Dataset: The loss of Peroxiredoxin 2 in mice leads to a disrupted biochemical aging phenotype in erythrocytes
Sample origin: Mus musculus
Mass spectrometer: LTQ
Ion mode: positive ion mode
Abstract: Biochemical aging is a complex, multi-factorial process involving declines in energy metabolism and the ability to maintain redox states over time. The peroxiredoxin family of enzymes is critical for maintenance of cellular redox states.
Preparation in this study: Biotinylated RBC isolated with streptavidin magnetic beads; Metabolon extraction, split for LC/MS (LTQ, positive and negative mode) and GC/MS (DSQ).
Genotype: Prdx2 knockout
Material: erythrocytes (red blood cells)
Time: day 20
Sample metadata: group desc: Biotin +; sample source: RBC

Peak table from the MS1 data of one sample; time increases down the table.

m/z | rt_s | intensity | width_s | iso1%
636.4 | 332 | 4.6e4 | 3 | 60
721.6 | 332 | 4.6e4 | 2 | -
390.4 | 332 | 4.1e4 | 6 | -
315.4 | 332 | 3.0e4 | 4 | -
639.1 | 332 | 2.8e4 | 2 | -
349.1 | 332 | 2.7e4 | 5 | -
846.6 | 332 | 2.5e4 | 2 | 71
605.6 | 332 | 2.3e4 | 4 | 52
526.7 | 332 | 2.2e4 | 3 | -
644.4 | 332 | 2.2e4 | 2 | -
827.6 | 332 | 2.2e4 | 4 | -
494.2 | 332 | 1.8e4 | 2 | -
404.2 | 332 | 1.7e4 | 2 | -
540.5 | 332 | 1.5e4 | 3 | -
492.1 | 332 | 1.4e4 | 2 | -
628.8 | 332 | 1.4e4 | 3 | -
530.3 | 332 | 5.9e4 | 2 | 41
337.1 | 332 | 3.9e4 | 6 | -
556.3 | 332 | 3.5e4 | 2 | -
315.2 | 332 | 2.9e4 | 6 | -
823.7 | 332 | 2.7e4 | 6 | -
372.2 | 332 | 2.4e4 | 3 | -
825.6 | 332 | 2.2e4 | 5 | -
826.8 | 332 | 2.0e4 | 4 | -
483.3 | 332 | 1.8e4 | 3 | -
905.2 | 332 | 1.8e4 | 2 | -
904.2 | 332 | 1.8e4 | 2 | -
464.1 | 333 | 5.9e4 | 12 | 41
512.4 | 333 | 5.0e4 | 2 | 44
213.2 | 333 | 2.8e4 | 7 | -
366.2 | 333 | 2.8e4 | 2 | -
858.5 | 333 | 2.8e4 | 3 | 44
825.3 | 333 | 2.7e4 | 3 | -
848.5 | 333 | 2.6e4 | 6 | -
849.6 | 333 | 2.4e4 | 5 | -
749.3 | 333 | 2.3e4 | 3 | -
517.4 | 333 | 2.3e4 | 7 | -
667.9 | 333 | 2.3e4 | 3 | -
728.6 | 333 | 2.2e4 | 2 | -
524.4 | 333 | 2.0e4 | 2 | -
254.2 | 333 | 1.9e4 | 5 | -
551.3 | 333 | 1.9e4 | 2 | -
798.5 | 333 | 1.6e4 | 3 | -
620.3 | 333 | 1.2e4 | 2 | -
714.6 | 333 | 1.1e4 | 2 | -
496.4 | 333 | 5.6e4 | 2 | -
468.2 | 333 | 4.9e4 | 3 | -
424.3 | 333 | 4.4e4 | 2 | -
497.4 | 333 | 3.9e4 | 3 | -
769.4 | 333 | 3.4e4 | 2 | -
799.7 | 333 | 2.3e4 | 1 | -
641.4 | 333 | 2.1e4 | 3 | -
789.7 | 333 | 2.0e4 | 3 | -
716.6 | 333 | 1.4e4 | 1 | -
257.1 | 333 | 1.3e4 | 2 | -
247.1 | 333 | 1.2e4 | 9 | -
248.1 | 333 | 9.0e3 | 2 | -
292.2 | 334 | 4.0e4 | 2 | -
793.4 | 334 | 3.8e4 | 2 | -
730.6 | 334 | 1.9e4 | 2 | -
656.9 | 334 | 1.7e4 | 3 | -
672.4 | 334 | 1.1e4 | 2 | -
839.5 | 334 | 1.1e4 | 2 | -
288.0 | 334 | 1.0e4 | 1 | -
666.4 | 334 | 2.5e4 | 12 | -
650.5 | 334 | 2.2e4 | 6 | -
386.3 | 334 | 2.1e4 | 5 | -
351.4 | 334 | 1.8e4 | 2 | -
454.2 | 334 | 1.6e4 | 2 | -
346.1 | 334 | 5.2e4 | 5 | -
706.5 | 334 | 3.4e4 | 7 | -
270.4 | 335 | 2.8e4 | 2 | -
762.8 | 335 | 1.8e4 | 3 | -
696.9 | 335 | 1.3e4 | 3 | -
694.7 | 336 | 4.0e4 | 2 | -
413.1 | 336 | 1.9e4 | 3 | -
738.5 | 336 | 1.0e4 | 5 | -
658.5 | 337 | 1.6e4 | 1 | -
748.1 | 337 | 1.5e4 | 2 | -
797.4 | 337 | 1.3e4 | 2 | -
772.5 | 337 | 2.0e4 | 2 | -
614.5 | 337 | 1.2e4 | 2 | -
431.3 | 338 | 3.4e4 | 2 | -
428.1 | 338 | 2.6e4 | 3 | -
742.7 | 338 | 2.1e4 | 6 | -
570.3 | 338 | 1.7e4 | 3 | 27
826.9 | 338 | 1.5e4 | 2 | -
526.4 | 338 | 3.9e4 | 2 | -
692.3 | 338 | 3.4e4 | 4 | 69
791.7 | 338 | 2.8e4 | 4 | -
727.6 | 338 | 2.2e4 | 4 | -
708.5 | 338 | 2.1e4 | 3 | -
412.5 | 338 | 1.9e4 | 3 | -
487.4 | 338 | 1.3e4 | 5 | -
404.3 | 338 | 1.2e4 | 8 | -
779.4 | 338 | 1.2e4 | 2 | -
380.4 | 338 | 9.7e3 | 2 | -
132.3 | 338 | 9.7e3 | 4 | -
381.4 | 338 | 9.5e3 | 2 | -
792.5 | 338 | 6.0e4 | 4 | -
439.2 | 338 | 4.9e4 | 2 | -
497.8 | 338 | 4.4e4 | 4 | 28
764.4 | 338 | 3.3e4 | 2 | -
440.2 | 338 | 2.6e4 | 5 | -
297.2 | 338 | 2.1e4 | 4 | -
366.2 | 338 | 1.5e4 | 3 | -
541.6 | 338 | 1.4e4 | 5 | -
423.3 | 338 | 1.3e4 | 5 | -
275.2 | 338 | 1.2e4 | 2 | -
233.1 | 338 | 1.1e4 | 7 | -
862.3 | 338 | 1.1e4 | 4 | -
453.0 | 338 | 1.0e4 | 3 | -
438.3 | 339 | 3.6e4 | 2 | -
160.3 | 339 | 3.1e4 | 6 | -
498.1 | 339 | 2.8e4 | 4 | 43
434.2 | 339 | 2.7e4 | 4 | -
305.3 | 339 | 1.7e4 | 4 | -
230.1 | 339 | 1.3e4 | 5 | -
233.3 | 339 | 1.3e4 | 4 | -
446.2 | 339 | 1.3e4 | 7 | -
798.8 | 339 | 1.3e4 | 4 | -
815.4 | 339 | 1.2e4 | 4 | -
443.5 | 339 | 1.2e4 | 2 | -
145.1 | 339 | 1.2e4 | 6 | -
591.4 | 339 | 1.1e4 | 7 | -
265.1 | 339 | 1.1e4 | 4 | -
453.9 | 339 | 3.5e4 | 4 | -
363.3 | 339 | 3.0e4 | 2 | -
743.6 | 339 | 2.6e4 | 4 | -
246.1 | 339 | 2.5e4 | 4 | -
436.2 | 339 | 2.3e4 | 5 | -
481.6 | 339 | 2.0e4 | 4 | -
694.4 | 339 | 1.8e4 | 4 | -
327.3 | 339 | 1.7e4 | 6 | -
218.1 | 339 | 1.7e4 | 2 | -
257.3 | 339 | 1.6e4 | 8 | -
303.3 | 339 | 1.6e4 | 3 | -
382.3 | 339 | 1.6e4 | 5 | -
259.2 | 339 | 1.5e4 | 6 | -
777.2 | 339 | 1.5e4 | 3 | -
838.4 | 339 | 1.5e4 | 3 | -
715.6 | 339 | 1.5e4 | 7 | -
347.2 | 339 | 1.5e4 | 7 | -
243.1 | 339 | 1.4e4 | 4 | -
464.5 | 339 | 1.4e4 | 2 | -
672.1 | 339 | 1.3e4 | 2 | -
225.3 | 339 | 1.2e4 | 4 | -
274.2 | 339 | 1.2e4 | 3 | -
432.3 | 339 | 1.2e4 | 5 | -
624.2 | 339 | 1.1e4 | 4 | -
866.3 | 339 | 1.0e4 | 4 | -
422.1 | 339 | 9.7e3 | 4 | -
350.2 | 340 | 3.9e4 | 2 | -
406.9 | 340 | 3.7e4 | 3 | -
449.9 | 340 | 3.1e4 | 2 | -
399.3 | 340 | 2.8e4 | 4 | -
357.3 | 340 | 2.5e4 | 2 | -
367.4 | 340 | 2.4e4 | 3 | -
224.1 | 340 | 2.4e4 | 4 | -
251.2 | 340 | 2.4e4 | 4 | -
256.2 | 340 | 2.2e4 | 3 | -
211.1 | 340 | 2.2e4 | 4 | -
312.3 | 340 | 2.1e4 | 3 | -
850.2 | 340 | 2.0e4 | 4 | 74
402.4 | 340 | 2.0e4 | 3 | -
306.4 | 340 | 2.0e4 | 4 | -
319.2 | 340 | 1.8e4 | 4 | -
365.3 | 340 | 1.8e4 | 3 | -
298.2 | 340 | 1.7e4 | 4 | -
328.2 | 340 | 1.7e4 | 4 | -
870.1 | 340 | 1.7e4 | 2 | -
839.3 | 340 | 1.7e4 | 3 | -
377.4 | 340 | 1.5e4 | 4 | -
470.4 | 340 | 1.5e4 | 4 | -
192.1 | 340 | 1.5e4 | 5 | -
389.2 | 340 | 1.4e4 | 3 | -
261.3 | 340 | 1.4e4 | 4 | -
510.4 | 340 | 1.4e4 | 3 | -
517.2 | 340 | 1.4e4 | 4 | -
281.2 | 340 | 1.4e4 | 4 | -
237.3 | 340 | 1.2e4 | 6 | -
892.1 | 340 | 1.2e4 | 4 | -
680.4 | 340 | 1.2e4 | 3 | -
214.2 | 340 | 1.0e4 | 10 | -
277.3 | 340 | 1.0e4 | 5 | -
525.3 | 340 | 1.0e4 | 8 | -
551.5 | 340 | 9.7e3 | 2 | -
543.4 | 340 | 9.2e3 | 5 | -
413.3 | 340 | 4.9e4 | 5 | 35
307.1 | 340 | 4.7e4 | 3 | 26
313.2 | 340 | 4.3e4 | 3 | -
482.3 | 340 | 4.1e4 | 4 | 42
356.2 | 340 | 3.9e4 | 5 | -
362.1 | 340 | 3.0e4 | 3 | -
407.4 | 340 | 2.9e4 | 8 | -
345.3 | 340 | 2.9e4 | 2 | -
477.6 | 340 | 2.8e4 | 3 | -
337.4 | 340 | 2.7e4 | 2 | -
830.4 | 340 | 2.6e4 | 4 | -
385.4 | 340 | 2.5e4 | 9 | -
